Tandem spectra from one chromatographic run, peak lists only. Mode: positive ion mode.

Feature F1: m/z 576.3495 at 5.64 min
Ion m/z: 223.1360,183.1255,211.1235,251.1343,110.0384,178.1106,326.1964,116.0402,224.1393,229.1350
norm. int.: 100.0,85.4,83.0,63.0,54.4,29.9,26.1,14.2,13.7,12.2

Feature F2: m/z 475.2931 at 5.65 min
Ion m/z: 251.0293,307.0955,363.1627,364.1665,308.1020,252.0338,419.2269,195.0637,473.3443,269.0421
norm. int.: 100.0,86.0,47.9,13.9,12.8,10.9,5.2,4.9,4.2,3.9

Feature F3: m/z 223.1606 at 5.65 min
Ion m/z: 137.0422,223.1606,180.1009,181.1103,138.0468,109.0425,167.0887,151.0570,123.0265
norm. int.: 100.0,33.8,15.6,12.5,10.8,5.9,4.3,3.6,3.4

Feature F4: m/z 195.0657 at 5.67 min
Ion m/z: 138.0377,110.0384,195.0653,123.0124,83.0230,139.0404,109.0062,70.0250,154.0474,98.0250
norm. int.: 100.0,27.5,23.9,16.0,6.7,4.4,4.1,3.9,3.7,3.3

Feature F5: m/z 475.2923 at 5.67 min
Ion m/z: 251.0292,307.0965,363.1614,252.0334,364.1661,308.1010,419.2290
norm. int.: 100.0,73.1,52.1,18.2,15.9,14.3,3.9

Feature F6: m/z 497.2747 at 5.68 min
Ion m/z: 497.2742,441.2085,442.2096,385.1446,175.0975,129.0745,163.0132,84.0451,195.0613,104.9586
norm. int.: 100.0,45.0,7.8,7.7,4.2,4.1,4.0,3.6,3.5,3.4

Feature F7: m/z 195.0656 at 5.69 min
Ion m/z: 138.0376,110.0387,195.0644,123.0121,109.0065,83.0231,139.0417
norm. int.: 100.0,28.1,23.9,18.0,4.6,4.4,3.6

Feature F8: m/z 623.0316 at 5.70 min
Ion m/z: 540.0033,623.0309,477.9847,558.0156,475.9886,393.9626,455.9813,413.9696,331.9426,415.9652
norm. int.: 100.0,82.7,39.7,30.9,22.7,21.7,19.7,15.6,14.6,13.0

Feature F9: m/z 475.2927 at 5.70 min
Ion m/z: 251.0295,307.0964,363.1623,252.0319,364.1648,308.0985
norm. int.: 100.0,81.7,55.5,16.0,15.5,13.6

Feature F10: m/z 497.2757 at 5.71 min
Ion m/z: 497.2754,441.2120,442.2122,195.0650,244.1543
norm. int.: 100.0,29.6,8.9,7.4,5.0

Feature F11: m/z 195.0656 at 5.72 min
Ion m/z: 138.0378,110.0388,195.0650,123.0119,83.0234,139.0413,109.0071
norm. int.: 100.0,26.9,22.8,16.2,9.0,3.9,3.8

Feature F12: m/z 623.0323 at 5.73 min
Ion m/z: 540.0032,623.0314,477.9835,558.0150,393.9630,475.9895,455.9821,415.9637,413.9696,331.9426
norm. int.: 100.0,76.0,40.1,32.8,24.0,22.6,20.8,15.6,15.4,13.5

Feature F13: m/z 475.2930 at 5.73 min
Ion m/z: 251.0296,307.0965,363.1622,252.0330,364.1623,308.1025,104.9590,186.9710,475.2994,419.2371
norm. int.: 100.0,88.8,57.5,21.0,14.6,10.5,5.7,5.2,3.3,3.2

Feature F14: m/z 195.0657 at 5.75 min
Ion m/z: 138.0377,110.0386,195.0656,123.0127,83.0235,109.0077,139.0413
norm. int.: 100.0,25.2,24.9,15.4,8.9,6.0,3.2

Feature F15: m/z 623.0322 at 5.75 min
Ion m/z: 540.0031,623.0318,477.9849,558.0140,393.9632,475.9907,455.9815,415.9651,413.9696,331.9438
norm. int.: 100.0,76.7,42.7,39.7,24.9,24.8,24.4,16.0,15.9,13.4

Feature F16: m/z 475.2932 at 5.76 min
Ion m/z: 251.0291,307.0965,363.1615,308.0989,364.1643,252.0331,104.9601,147.0884,186.9703,309.1015
norm. int.: 100.0,76.2,46.6,16.6,13.6,10.6,4.9,3.4,3.3,3.3

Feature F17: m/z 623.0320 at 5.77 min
Ion m/z: 540.0032,623.0323,477.9850,558.0150,475.9877,393.9625,455.9808,413.9695,415.9648,331.9414
norm. int.: 100.0,77.7,39.2,35.4,27.3,26.7,24.3,15.0,15.0,11.3

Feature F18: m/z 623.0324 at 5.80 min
Ion m/z: 540.0038,623.0318,477.9849,558.0142,393.9621,475.9890,455.9818,415.9653,413.9707,331.9418
norm. int.: 100.0,70.4,41.2,29.9,28.4,23.0,19.7,15.7,14.7,14.4

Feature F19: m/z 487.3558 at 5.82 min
Ion m/z: 487.3550,485.1042,136.0472,307.0956,70.0259,184.8634,229.1365,104.9580
norm. int.: 100.0,10.7,7.3,7.0,5.7,5.7,4.9,4.4

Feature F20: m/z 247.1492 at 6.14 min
Ion m/z: 124.0572,148.0585,154.0493,107.0263,125.0592,155.0479,83.0248
norm. int.: 100.0,30.5,11.3,9.9,6.8,5.8,4.7

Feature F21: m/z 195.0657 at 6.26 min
Ion m/z: 138.0377,110.0386,195.0653,123.0119,83.0234,109.0071,139.0407
norm. int.: 100.0,28.8,18.2,16.2,11.9,5.0,3.4

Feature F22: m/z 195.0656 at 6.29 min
Ion m/z: 138.0375,195.0653,110.0391,123.0122,83.0235,109.0076,139.0405,154.0491
norm. int.: 100.0,25.8,23.6,16.4,9.5,6.6,6.5,3.7

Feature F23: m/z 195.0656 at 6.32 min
Ion m/z: 138.0376,110.0391,195.0652,123.0122,83.0236,109.0072,139.0403
norm. int.: 100.0,30.0,20.9,16.0,5.5,5.0,4.4

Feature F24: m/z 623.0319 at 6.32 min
Ion m/z: 540.0034,623.0313,477.9841,558.0137,475.9899,393.9625,455.9802,413.9706,331.9414,415.9644
norm. int.: 100.0,77.2,40.1,31.4,24.9,24.0,20.4,18.6,14.0,13.6

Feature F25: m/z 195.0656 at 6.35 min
Ion m/z: 138.0376,195.0649,110.0386,123.0125,109.0075,139.0409,83.0227
norm. int.: 100.0,26.6,23.9,14.0,7.1,6.7,6.5

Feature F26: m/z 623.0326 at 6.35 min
Ion m/z: 540.0035,623.0319,477.9842,558.0134,393.9610,475.9886,455.9828,415.9652,331.9426,413.9692
norm. int.: 100.0,74.7,37.2,33.7,23.5,22.5,17.4,16.0,14.0,12.8

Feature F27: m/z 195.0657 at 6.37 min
Ion m/z: 138.0376,110.0388,195.0657,123.0125,83.0238,109.0081,139.0412,70.0265
norm. int.: 100.0,34.6,24.7,16.1,5.9,4.9,4.8,3.3

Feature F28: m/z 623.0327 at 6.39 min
Ion m/z: 540.0037,623.0319,477.9856,558.0157,393.9622,475.9884,455.9816,413.9707,415.9651,331.9434
norm. int.: 100.0,83.2,37.1,30.8,25.2,23.1,22.2,14.8,12.8,12.3

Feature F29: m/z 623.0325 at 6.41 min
Ion m/z: 540.0042,623.0323,477.9849,558.0146,393.9625,475.9897,455.9832,413.9692,331.9428,415.9656
norm. int.: 100.0,74.0,32.5,32.2,26.4,24.8,24.3,16.6,13.8,13.4

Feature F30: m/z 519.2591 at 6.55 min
Ion m/z: 519.2595,517.3247,184.8659,186.9732,252.8604,105.0362,80.9111
norm. int.: 100.0,11.5,7.5,4.4,3.5,2.9,2.9

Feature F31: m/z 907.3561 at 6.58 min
Ion m/z: 907.3558,515.1909
norm. int.: 100.0,1.0

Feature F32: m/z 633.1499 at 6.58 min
Ion m/z: 633.1493,329.2312,330.2340,631.4931,301.0429,225.0278,286.9902,356.0594,355.0614,228.9674
norm. int.: 100.0,44.4,11.0,7.0,5.8,5.3,4.7,3.9,3.9,3.5

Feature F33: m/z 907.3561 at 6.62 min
Ion m/z: 907.3558,515.1928
norm. int.: 100.0,0.8

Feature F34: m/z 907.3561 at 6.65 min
Ion m/z: 907.3559,515.1927
norm. int.: 100.0,1.3

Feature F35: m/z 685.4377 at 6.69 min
Ion m/z: 685.4377,519.2579,214.9482,615.5770,228.9687,184.8658,229.1364,356.2185,598.3932,176.0408
norm. int.: 100.0,2.4,2.2,1.9,1.7,1.7,1.5,1.2,1.2,1.2

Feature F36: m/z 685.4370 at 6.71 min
Ion m/z: 685.4377,519.2575,184.8659,520.2560,228.9662,214.9453,172.9536,243.1148,353.0813,329.2282
norm. int.: 100.0,2.1,1.5,1.4,1.3,1.0,1.0,1.0,1.0,0.9

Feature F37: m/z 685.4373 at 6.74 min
Ion m/z: 685.4375,519.2620,214.9488,184.8671,186.9788,230.0952,176.0472,683.4658,240.9486,104.9557
norm. int.: 100.0,2.5,1.2,1.1,1.1,1.1,0.9,0.9,0.8,0.8

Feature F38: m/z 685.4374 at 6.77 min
Ion m/z: 685.4366,519.2560,214.9478,240.9521,184.8659,421.1296,683.4328,228.9609,415.2721,243.1171
norm. int.: 100.0,2.3,1.3,1.1,1.0,1.0,1.0,0.9,0.8,0.8

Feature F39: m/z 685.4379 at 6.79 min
Ion m/z: 685.4375,519.2593,683.4330,228.9645,214.9481,200.9310,469.4063,683.5312,176.9877,230.0972
norm. int.: 100.0,1.4,1.1,0.8,0.7,0.7,0.7,0.7,0.6,0.6

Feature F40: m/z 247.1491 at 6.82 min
Ion m/z: 124.0562,148.0588,107.0274,125.0608,83.0243,154.0461,80.9104,120.0490,165.0877,189.0907
norm. int.: 100.0,23.7,10.9,7.2,6.7,6.0,4.6,4.3,3.9,3.6

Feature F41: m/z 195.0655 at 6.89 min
Ion m/z: 138.0376,110.0388,195.0656,123.0116,109.0064,83.0232,154.0450
norm. int.: 100.0,24.5,22.4,17.9,7.6,6.7,3.4

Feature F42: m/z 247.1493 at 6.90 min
Ion m/z: 124.0562,148.0587,165.0883,125.0579,83.0255,120.0479,107.0268
norm. int.: 100.0,24.7,14.6,6.7,4.9,4.9,4.2

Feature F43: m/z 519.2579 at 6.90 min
Ion m/z: 519.2578,104.9589,172.9556,184.8630,254.9653,517.3567,371.1600,166.9799,90.9428
norm. int.: 100.0,5.0,4.3,4.0,3.3,2.4,2.1,1.8,1.8

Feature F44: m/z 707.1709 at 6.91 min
Ion m/z: 707.1690,607.3906,551.3136,495.2506,64.9373,244.9345,537.4801,663.4568,705.5161,214.9520
norm. int.: 100.0,5.6,4.2,3.3,2.9,2.7,2.7,2.4,2.4,2.3

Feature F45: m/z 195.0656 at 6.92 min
Ion m/z: 138.0375,195.0652,110.0392,123.0124,83.0239,139.0413,69.0062
norm. int.: 100.0,25.0,24.0,15.0,6.7,4.7,3.7

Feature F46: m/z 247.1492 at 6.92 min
Ion m/z: 124.0561,148.0597,107.0273,125.0610,165.0888,80.9095,83.0213
norm. int.: 100.0,28.4,11.4,10.9,6.0,3.4,3.2

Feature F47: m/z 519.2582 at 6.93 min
Ion m/z: 519.2587,184.8650,104.9597,186.9730,301.1942,517.3698,231.0801
norm. int.: 100.0,5.1,3.2,2.9,2.8,2.1,1.6

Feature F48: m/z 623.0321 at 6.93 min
Ion m/z: 540.0035,623.0317,477.9857,475.9877,558.0120,413.9685,393.9637,455.9817,415.9659,541.0054
norm. int.: 100.0,82.2,40.2,26.2,25.4,20.4,20.3,19.0,14.9,10.8

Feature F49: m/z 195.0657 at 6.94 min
Ion m/z: 138.0382,110.0387,195.0656,123.0123,83.0231,109.0064,139.0417
norm. int.: 100.0,29.0,26.5,23.2,8.7,7.9,5.3

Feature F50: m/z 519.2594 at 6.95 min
Ion m/z: 519.2574,184.8654,517.3639,172.9548,104.9599,186.9696,301.1985,64.9371,517.4551,230.9201
norm. int.: 100.0,4.2,3.9,3.6,2.6,2.6,2.1,1.9,1.8,1.6

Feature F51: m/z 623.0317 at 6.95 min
Ion m/z: 540.0035,623.0316,477.9859,558.0163,393.9621,475.9897,455.9825,351.9508,413.9664,415.9620
norm. int.: 100.0,61.4,30.3,29.7,24.6,22.9,20.8,15.0,12.6,12.4

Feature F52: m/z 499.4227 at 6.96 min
Ion m/z: 160.0494,161.0535,184.8652,214.9455,497.2726,104.9585,132.0508,186.9710,172.9564,128.9237
norm. int.: 100.0,19.1,10.3,6.7,6.7,6.6,6.5,6.2,4.3,3.3

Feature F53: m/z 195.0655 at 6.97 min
Ion m/z: 138.0378,110.0391,195.0657,123.0115,83.0236,139.0398,109.0073
norm. int.: 100.0,26.0,25.9,16.7,9.1,5.4,3.7

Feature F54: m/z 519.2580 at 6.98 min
Ion m/z: 519.2569,184.8669,214.9462,517.4540,186.9704,172.9553,252.8586,80.9115,185.8685,517.4179
norm. int.: 100.0,4.1,2.7,2.0,1.9,1.8,1.8,1.8,1.8,1.7

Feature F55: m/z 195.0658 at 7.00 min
Ion m/z: 138.0379,195.0648,110.0389,123.0123,109.0068,83.0233
norm. int.: 100.0,26.7,22.8,13.4,6.7,6.4

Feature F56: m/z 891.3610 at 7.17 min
Ion m/z: 891.3603,415.1369,416.1497,889.6378,254.9659,244.9341,226.9327,214.9483,499.1937,383.2222
norm. int.: 100.0,5.0,1.7,1.5,1.4,1.0,0.8,0.8,0.8,0.8

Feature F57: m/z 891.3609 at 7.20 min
Ion m/z: 891.3617,415.1356,416.1375,254.9665,228.9675,383.2190,172.9597,158.9382,104.9585
norm. int.: 100.0,5.7,2.9,1.6,1.3,1.1,1.0,1.0,0.9

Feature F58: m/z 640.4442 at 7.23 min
Ion m/z: 640.4435,214.9464,172.9569,254.9647,240.9487,228.9614,637.3762,186.9714,104.9578,638.5067
norm. int.: 100.0,4.3,3.9,3.6,3.2,2.6,2.4,2.3,2.0,1.9

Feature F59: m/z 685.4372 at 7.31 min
Ion m/z: 685.4368,519.2518,186.9717,683.4274,172.9559,228.9635,214.9467,682.3336,268.9834,64.9384
norm. int.: 100.0,1.2,1.0,0.7,0.7,0.7,0.7,0.6,0.6,0.5

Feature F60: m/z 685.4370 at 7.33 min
Ion m/z: 685.4371,519.2580,228.9657,214.9470,104.9584,184.8667,186.9714,683.3434,240.9477,683.5303
norm. int.: 100.0,1.6,1.0,0.9,0.8,0.7,0.6,0.6,0.6,0.6

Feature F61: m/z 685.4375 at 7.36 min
Ion m/z: 685.4373,519.2609,228.9634,549.4325,176.0433,184.8680,186.9731,520.2600
norm. int.: 100.0,1.6,1.0,0.7,0.7,0.7,0.6,0.6

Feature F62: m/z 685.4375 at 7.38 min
Ion m/z: 685.4380,519.2568,172.9540,214.9488,520.2638,186.9721,683.4312,683.4929
norm. int.: 100.0,1.5,1.0,0.7,0.6,0.5,0.5,0.5

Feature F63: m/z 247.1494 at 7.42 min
Ion m/z: 124.0566,148.0606,107.0275,125.0590,165.0860,108.0306
norm. int.: 100.0,19.6,10.4,9.9,4.3,4.2

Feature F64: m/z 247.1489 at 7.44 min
Ion m/z: 124.0566,148.0594,107.0284,165.0884,125.0573
norm. int.: 100.0,27.0,10.1,7.5,5.7

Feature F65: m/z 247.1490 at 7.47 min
Ion m/z: 124.0562,148.0594,165.0872,107.0298,149.0606
norm. int.: 100.0,27.2,12.5,9.0,4.4

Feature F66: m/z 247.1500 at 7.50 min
Ion m/z: 124.0568,148.0598,107.0263,189.0914,165.0864,149.0636
norm. int.: 100.0,36.7,21.0,6.7,6.5,5.4

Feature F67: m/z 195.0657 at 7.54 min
Ion m/z: 138.0379,195.0643,110.0393,123.0132,83.0223,109.0068,81.0081,139.0431,151.0751
norm. int.: 100.0,19.6,18.8,8.9,8.5,7.9,5.7,5.4,4.4

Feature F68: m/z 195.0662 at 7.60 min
Ion m/z: 138.0378,195.0643,110.0391,123.0101,107.0190,108.0467,151.0923
norm. int.: 100.0,25.9,23.3,9.9,5.7,5.4,4.9

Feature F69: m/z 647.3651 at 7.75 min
Ion m/z: 647.3647,104.9593,172.9554,254.9645,176.0404,214.9460,228.9635,244.1108,186.9717,175.0099
norm. int.: 100.0,2.8,2.0,1.2,1.1,1.1,1.0,1.0,0.9,0.8

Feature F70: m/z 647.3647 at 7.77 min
Ion m/z: 647.3643,172.9562,608.4197,645.5117,228.9650,184.8637,186.9716,244.1116,158.9363,175.0098
norm. int.: 100.0,1.7,1.6,1.5,1.3,1.2,1.1,1.1,1.0,1.0

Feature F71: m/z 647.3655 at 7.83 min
Ion m/z: 647.3651,608.4228,104.9593,609.4211,172.9554,184.8666,645.5544,186.9724,244.1117,645.4765
norm. int.: 100.0,15.2,11.6,8.9,8.6,5.8,4.8,4.6,3.5,3.3

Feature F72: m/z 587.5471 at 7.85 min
Ion m/z: 587.5487,519.2573,520.2627,585.4456,104.9586,172.9554,521.2592,585.5301,196.9721,437.1808
norm. int.: 100.0,33.8,11.2,5.4,5.1,3.5,2.6,2.5,2.1,2.0

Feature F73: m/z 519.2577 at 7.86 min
Ion m/z: 519.2573,104.9592,186.9709,517.3668,176.0404,437.2317,516.4587,90.9405,517.4716,286.9732
norm. int.: 100.0,6.6,3.8,3.2,2.6,2.4,2.3,2.1,2.1,1.9

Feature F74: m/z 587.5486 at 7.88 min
Ion m/z: 587.5490,519.2580,520.2639,172.9571,585.4473,585.5339,474.3131,176.0431,104.9598,186.9736
norm. int.: 100.0,36.6,9.1,3.4,3.4,3.3,3.0,2.6,2.6,2.1

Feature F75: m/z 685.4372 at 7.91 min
Ion m/z: 685.4365
norm. int.: 100.0

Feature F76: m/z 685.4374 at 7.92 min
Ion m/z: 685.4376,519.2563,172.9569
norm. int.: 100.0,0.8,0.6

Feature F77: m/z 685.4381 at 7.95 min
Ion m/z: 685.4377,519.2551
norm. int.: 100.0,0.9

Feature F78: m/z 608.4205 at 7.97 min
Ion m/z: 608.4221,104.9587,172.9556,585.5273,254.9639,240.9501,186.9742,323.1464,176.9881,184.8663
norm. int.: 100.0,20.0,18.0,14.0,13.5,10.8,10.7,9.8,7.5,7.0

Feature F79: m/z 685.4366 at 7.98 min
Ion m/z: 685.4359,519.2560
norm. int.: 100.0,1.3

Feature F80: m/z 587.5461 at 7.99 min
Ion m/z: 587.5466,519.2582,585.4479,520.2585,104.9586,254.9646,585.5353,186.9711,176.0416,371.1563
norm. int.: 100.0,33.8,14.9,13.9,6.0,2.6,2.4,2.3,1.9,1.8

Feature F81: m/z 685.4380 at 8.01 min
Ion m/z: 685.4373,519.2581,186.9717
norm. int.: 100.0,1.1,0.6

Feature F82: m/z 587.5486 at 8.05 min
Ion m/z: 587.5491,519.2587,585.4469,520.2640,104.9585,186.9725,585.5261,485.3590,90.9414,184.8693
norm. int.: 100.0,37.1,12.3,11.7,6.0,4.6,4.0,2.5,2.4,2.4

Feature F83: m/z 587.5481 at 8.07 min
Ion m/z: 587.5467,519.2576,520.2639,585.4492,186.9722,104.9600,172.9553,521.2632,214.9462,175.0087
norm. int.: 100.0,33.5,12.0,10.9,4.8,3.8,3.0,2.7,2.6,2.1

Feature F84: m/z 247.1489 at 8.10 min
Ion m/z: 124.0560,148.0589,107.0261,165.0870,125.0592,83.0220,104.9590,149.0617
norm. int.: 100.0,29.5,13.6,5.6,4.7,4.4,4.2,3.8

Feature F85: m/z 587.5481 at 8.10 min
Ion m/z: 587.5468,519.2592,585.4481,520.2621,104.9583,186.9714,585.5278,184.8645,521.2662,90.9409
norm. int.: 100.0,38.1,15.0,14.3,8.1,6.0,4.0,2.6,2.3,2.1

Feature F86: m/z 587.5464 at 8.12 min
Ion m/z: 587.5460,519.2561,585.4445,520.2610,104.9584,172.9566,186.9729,371.1526,175.0130,529.3818
norm. int.: 100.0,30.0,19.8,12.9,6.8,3.9,2.5,2.2,2.0,2.0

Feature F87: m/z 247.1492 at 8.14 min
Ion m/z: 124.0566,148.0591,107.0274,165.0891,125.0593,189.0906
norm. int.: 100.0,24.8,11.1,8.0,6.2,4.4

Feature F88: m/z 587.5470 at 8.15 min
Ion m/z: 587.5469,519.2560,585.4469,520.2618,104.9594,585.5242,172.9542,186.9719,521.2599,166.9826
norm. int.: 100.0,34.6,25.4,11.4,6.0,5.8,4.3,4.1,3.2,2.5

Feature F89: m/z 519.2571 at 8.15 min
Ion m/z: 519.2559,104.9585,517.4708,90.9425,301.1962,517.3645,186.9735,172.9541,123.0874,176.0399
norm. int.: 100.0,11.4,5.6,4.4,3.0,2.9,2.7,2.4,2.3,2.0

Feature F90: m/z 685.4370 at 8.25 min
Ion m/z: 685.4372
norm. int.: 100.0

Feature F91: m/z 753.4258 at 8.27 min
Ion m/z: 685.4365,686.4405,88.0764,687.4419
norm. int.: 100.0,47.9,13.7,11.2

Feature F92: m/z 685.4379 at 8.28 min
Ion m/z: 685.4376
norm. int.: 100.0

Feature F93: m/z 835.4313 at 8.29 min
Ion m/z: 685.4372,686.4400,687.4451
norm. int.: 100.0,42.7,12.5

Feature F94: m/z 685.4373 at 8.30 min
Ion m/z: 685.4371
norm. int.: 100.0

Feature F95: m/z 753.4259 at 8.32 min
Ion m/z: 685.4379,686.4398,687.4437,88.0766
norm. int.: 100.0,44.7,11.9,11.3

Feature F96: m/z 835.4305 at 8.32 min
Ion m/z: 685.4374,686.4409,687.4419
norm. int.: 100.0,49.7,11.8

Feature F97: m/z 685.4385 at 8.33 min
Ion m/z: 685.4382
norm. int.: 100.0

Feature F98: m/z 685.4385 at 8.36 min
Ion m/z: 685.4386
norm. int.: 100.0

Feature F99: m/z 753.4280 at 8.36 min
Ion m/z: 685.4381,686.4411,687.4448,88.0761
norm. int.: 100.0,47.0,12.0,9.5

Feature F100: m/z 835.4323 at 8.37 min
Ion m/z: 685.4382,686.4417,687.4445
norm. int.: 100.0,44.6,10.2

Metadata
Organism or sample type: Paenibacillus
MS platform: impact HD
Preparation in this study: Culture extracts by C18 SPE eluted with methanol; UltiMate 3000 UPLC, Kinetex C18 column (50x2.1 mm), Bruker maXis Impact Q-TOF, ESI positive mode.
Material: bacterial culture extract
Time: 48 h
Treatment: coffee extract
Medium: BHI
Study: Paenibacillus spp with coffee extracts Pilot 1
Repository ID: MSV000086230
